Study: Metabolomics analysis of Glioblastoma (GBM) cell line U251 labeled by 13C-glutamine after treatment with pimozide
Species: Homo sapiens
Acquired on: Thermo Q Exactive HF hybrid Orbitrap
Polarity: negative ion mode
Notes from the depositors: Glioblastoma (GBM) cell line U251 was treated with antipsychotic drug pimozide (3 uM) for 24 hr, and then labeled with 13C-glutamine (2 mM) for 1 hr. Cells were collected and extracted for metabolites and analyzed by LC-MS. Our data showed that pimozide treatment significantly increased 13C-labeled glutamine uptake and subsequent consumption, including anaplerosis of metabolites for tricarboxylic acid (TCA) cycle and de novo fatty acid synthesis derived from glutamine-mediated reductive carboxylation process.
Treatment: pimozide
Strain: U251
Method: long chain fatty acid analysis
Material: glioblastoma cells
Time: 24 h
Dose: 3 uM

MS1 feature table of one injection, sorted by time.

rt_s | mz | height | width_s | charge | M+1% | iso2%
664 | 381.229 | 6.8e5 | 3 | 1 | 21 | -
664 | 604.362 | 6.0e5 | 3 | 1 | 31 | 5
664 | 367.213 | 4.0e5 | 3 | 1 | 24 | -
664 | 411.094 | 2.8e5 | 4 | - | - | -
664 | 265.181 | 2.4e5 | 3 | - | - | -
664 | 384.149 | 1.8e5 | 3 | 1 | 38 | -
664 | 293.177 | 1.2e5 | 9 | - | - | -
664 | 355.286 | 1.0e5 | 4 | 1 | 25 | -
664 | 489.323 | 9.6e4 | 2 | - | - | -
664 | 216.854 | 1.3e5 | 4 | - | - | -
664 | 594.341 | 2.9e5 | 4 | 1 | 31 | -
665 | 739.414 | 1.3e5 | 2 | 1 | 43 | -
665 | 361.206 | 1.1e5 | 2 | - | - | -
665 | 790.472 | 3.6e5 | 3 | 1 | 48 | -
665 | 186.114 | 9.7e4 | 6 | - | - | -
665 | 725.400 | 8.9e4 | 2 | - | - | -
665 | 578.220 | 3.3e5 | 3 | 1 | 36 | -
665 | 466.294 | 2.4e5 | 3 | 1 | 30 | -
665 | 225.177 | 1.6e5 | 3 | - | - | -
665 | 560.298 | 1.8e5 | 3 | - | - | -
665 | 224.174 | 1.6e5 | 3 | - | - | -
665 | 307.001 | 8.7e4 | 3 | - | - | -
666 | 482.289 | 6.8e5 | 4 | 1 | 29 | -
666 | 592.359 | 1.4e5 | 4 | - | - | -
666 | 452.284 | 9.9e4 | 2 | - | - | -
666 | 578.346 | 2.0e5 | 3 | - | - | -
666 | 400.279 | 1.0e5 | 2 | - | - | -
666 | 340.249 | 2.1e5 | 3 | - | - | -
666 | 703.311 | 2.1e5 | 4 | 1 | 33 | -
666 | 766.330 | 1.2e5 | 2 | - | - | -
667 | 536.208 | 6.6e5 | 2 | 1 | 36 | 10
667 | 748.463 | 6.0e5 | 2 | 1 | 40 | 17
667 | 721.232 | 5.4e5 | 3 | 1 | 50 | 16
667 | 504.270 | 3.6e5 | 2 | 1 | 27 | -
667 | 521.336 | 2.2e5 | 3 | - | - | -
667 | 689.294 | 1.5e5 | 3 | - | - | -
667 | 399.275 | 4.0e5 | 3 | - | - | -
667 | 518.287 | 2.9e5 | 2 | - | - | -
667 | 762.479 | 2.6e5 | 2 | 1 | 43 | -
667 | 535.348 | 1.8e5 | 3 | - | - | -
